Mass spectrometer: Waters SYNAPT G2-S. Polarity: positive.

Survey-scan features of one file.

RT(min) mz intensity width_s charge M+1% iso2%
21.40 938.641 4.1e2 7 - - -
21.40 825.532 4.2e2 1 1 27 -
21.40 894.625 3.9e2 5 - - -
21.41 908.606 6.9e2 8 1 53 -
21.41 856.546 6.4e2 7 - - -
21.41 850.595 5.6e2 10 - - -
21.41 806.573 5.4e2 1 - - -
21.41 776.546 5.4e2 2 - - -
21.41 716.516 4.4e2 2 - - -
21.41 449.785 4.2e2 5 2 50 -
21.41 617.354 3.9e2 6 - - -
21.41 987.604 4.6e2 2 - - -
21.41 242.275 3.8e2 2 - - -
21.42 639.364 4.1e2 7 - - -
21.43 892.487 5.3e2 4 - - -
21.43 306.289 5.1e2 4 - - -
21.43 1068.604 4.7e2 2 - - -
21.43 685.170 4.4e2 3 - - -
21.43 732.500 4.1e2 3 - - -
21.43 471.799 4.0e2 4 - - -
21.43 746.520 3.9e2 3 - - -
21.43 981.547 5.9e2 11 - - -
21.43 950.648 4.2e2 8 - - -
21.44 937.639 7.4e2 5 - - -
21.44 821.561 6.4e2 10 - - -
21.44 521.302 5.3e2 4 - - -
21.44 240.257 4.2e2 5 - - -
21.44 746.528 4.1e2 15 - - -
21.44 790.552 6.5e2 7 - - -
21.46 723.474 4.2e2 5 - - -
21.47 849.473 5.2e2 3 - - -
21.47 980.555 4.7e2 3 - - -
21.47 595.844 3.8e2 2 - - -
21.47 824.523 6.7e2 5 - - -
21.47 1129.637 5.1e2 3 - - -
21.48 510.411 5.2e2 6 - - -
21.48 737.486 5.1e2 9 - - -
21.48 761.534 5.1e2 3 - - -
21.48 759.182 3.8e2 8 - - -
21.48 1129.625 3.8e2 2 - - -
21.48 912.579 3.6e2 12 1 55 -
21.49 908.608 6.5e2 6 - - -
21.49 543.313 5.3e2 3 - - -
21.49 1172.653 4.2e2 4 - - -
21.49 348.309 4.0e2 11 - - -
21.49 448.030 3.8e2 5 - - -
21.49 733.513 6.4e2 2 - - -
21.49 862.605 4.0e2 2 - - -
21.49 529.304 3.6e2 2 - - -
21.51 595.342 4.2e2 7 - - -
21.51 768.495 4.1e2 2 - - -
21.51 1084.598 6.8e2 2 - - -
21.52 1128.622 6.8e2 3 - - -
21.52 980.530 5.4e2 4 - - -
21.52 459.453 7.3e2 8 - - -
21.52 980.668 7.1e2 4 - - -
21.52 997.565 5.2e2 2 - - -
21.52 938.637 3.8e2 7 - - -
21.53 551.316 5.9e2 1 - - -
21.53 777.537 5.7e2 12 - - -
21.53 1068.601 4.4e2 3 - - -
21.53 1172.651 4.2e2 4 - - -
21.53 747.524 3.8e2 3 - - -
21.53 672.491 3.6e2 4 - - -
21.54 644.470 6.1e2 3 - - -
21.54 501.026 4.5e2 3 - - -
21.55 645.466 5.2e2 6 - - -
21.55 980.553 4.3e2 2 - - -
21.55 937.637 6.7e2 5 - - -
21.55 554.435 6.4e2 8 - - -
21.55 848.472 5.9e2 3 - - -
21.55 907.621 4.6e2 2 - - -
21.55 1085.598 6.2e2 2 1 41 -
21.55 825.537 6.0e2 8 - - -
21.55 573.328 4.9e2 6 2 79 -
21.55 878.585 4.6e2 1 - - -
21.56 981.555 6.4e2 1 - - -
21.56 962.677 3.7e2 1 1 93 -
21.56 868.554 5.3e2 14 - - -
21.56 767.486 4.9e2 4 - - -
21.56 1041.593 5.2e2 1 - - -
21.56 1042.583 4.3e2 1 - - -
21.56 551.319 4.1e2 7 2 57 -
21.57 1068.598 5.3e2 4 - - -
21.57 758.181 4.4e2 4 - - -
21.57 733.519 4.2e2 2 - - -
21.57 448.026 4.0e2 2 - - -
21.57 601.441 5.6e2 5 - - -
21.57 546.373 5.5e2 12 - - -
21.57 268.286 4.5e2 2 - - -
21.57 835.577 4.1e2 3 - - -
21.57 228.091 4.0e2 1 - - -
21.57 679.447 4.0e2 5 - - -
21.57 791.556 3.9e2 4 - - -
21.57 806.576 3.8e2 2 - - -
21.57 284.317 7.0e2 11 - - -
21.57 737.486 4.8e2 2 - - -
21.57 951.651 4.1e2 6 - - -
21.58 781.505 5.8e2 5 - - -
21.58 964.662 4.5e2 4 - - -
21.58 832.198 4.1e2 3 - - -
21.58 998.556 3.6e2 4 - - -
21.58 863.599 4.1e2 3 - - -
21.58 986.621 4.1e2 3 - - -
21.58 587.342 4.1e2 1 - - -
21.58 980.664 6.8e2 4 - - -
21.58 937.532 5.1e2 4 - - -
21.58 590.397 4.9e2 5 1 59 -
21.59 1128.630 7.1e2 5 1 54 -
21.59 893.608 6.3e2 3 - - -
21.59 1085.609 5.2e2 3 - - -
21.59 1025.570 4.8e2 6 - - -
21.59 780.497 6.1e2 4 - - -
21.59 818.586 5.9e2 3 - - -
21.59 529.306 4.0e2 6 - - -
21.62 1022.702 6.0e2 5 - - -
21.62 995.676 3.7e2 4 1 67 -
21.62 893.498 5.7e2 4 - - -
21.62 821.456 5.4e2 2 - - -
21.62 962.687 5.1e2 14 - - -
21.62 864.588 4.9e2 1 - - -
21.62 737.494 4.2e2 1 - - -
21.63 635.424 4.7e2 5 - - -
21.64 590.400 5.5e2 7 - - -
21.64 598.461 5.0e2 13 - - -
21.64 634.424 5.8e2 5 - - -
21.64 863.607 5.5e2 3 - - -
21.64 451.337 4.7e2 9 1 35 -
21.64 502.343 4.2e2 5 - - -
21.64 679.451 3.7e2 6 - - -
21.64 758.187 3.7e2 10 - - -
21.64 777.532 3.6e2 3 - - -
21.64 937.640 5.8e2 9 - - -
21.65 910.511 6.2e2 9 1 26 -
21.65 565.326 4.4e2 3 - - -
21.65 850.592 3.9e2 14 - - -
21.65 994.673 5.8e2 8 - - -
21.65 451.342 5.5e2 10 1 30 -
21.65 781.514 4.4e2 3 - - -
21.67 1022.719 3.6e2 4 - - -
21.67 722.479 5.5e2 3 1 72 -
21.67 964.675 4.5e2 6 - - -
21.67 240.259 3.6e2 5 - - -
21.68 951.656 5.6e2 2 - - -
21.68 590.392 5.1e2 5 - - -
21.68 599.463 4.6e2 2 - - -
21.68 598.455 6.9e2 7 - - -
21.68 424.341 6.2e2 8 - - -
21.68 824.526 5.5e2 2 - - -
21.71 834.568 5.7e2 5 - - -
21.71 790.540 5.5e2 4 - - -
21.71 811.513 5.3e2 11 - - -
21.71 306.293 5.0e2 3 - - -
21.72 458.323 3.9e2 7 - - -
21.72 495.364 3.5e2 4 - - -
21.72 1041.587 6.9e2 4 - - -
21.72 513.394 6.1e2 2 - - -
21.72 502.349 5.9e2 4 - - -
21.72 893.602 4.1e2 3 - - -
21.72 240.256 4.0e2 9 - - -
21.73 834.576 7.4e2 11 - - -
21.73 980.533 6.5e2 4 - - -
21.73 824.530 6.0e2 3 - - -
21.73 866.482 4.4e2 8 - - -
21.73 864.587 4.1e2 5 - - -
21.73 692.457 5.5e2 2 - - -
21.73 1023.716 4.3e2 9 - - -
21.73 937.644 3.6e2 3 - - -
21.73 543.312 3.6e2 10 - - -
21.75 499.033 6.9e2 4 - - -
21.75 907.640 4.5e2 2 - - -
21.75 778.433 4.3e2 6 - - -
21.76 732.510 5.5e2 3 - - -
21.77 1024.568 6.1e2 5 - - -
21.77 424.341 6.8e2 6 - - -
21.77 688.490 6.7e2 3 - - -
21.77 502.352 5.2e2 2 1 32 -
21.77 951.646 4.2e2 2 - - -
21.77 469.369 4.2e2 7 - - -
21.78 997.558 7.1e2 2 - - -
21.78 1068.600 5.9e2 9 - - -
21.78 554.434 4.7e2 1 - - -
21.78 966.650 4.3e2 3 1 30 -
21.78 1041.576 5.8e2 2 - - -
21.78 775.563 5.3e2 7 - - -
21.78 319.269 3.6e2 5 - - -
21.78 690.395 3.6e2 4 - - -
21.79 980.664 5.7e2 3 - - -
21.79 994.677 5.4e2 2 - - -
21.79 364.297 4.6e2 5 - - -
21.79 981.538 4.4e2 5 - - -
21.79 1040.585 4.4e2 5 - - -
21.79 502.346 4.2e2 2 1 40 -
21.79 348.309 3.8e2 3 - - -
21.79 832.198 3.6e2 2 - - -
21.80 824.540 3.8e2 3 - - -
21.81 212.226 4.2e2 6 - - -
21.81 778.442 6.9e2 7 1 24 -
21.81 732.515 4.0e2 3 - - -
21.81 672.495 4.6e2 4 1 43 -
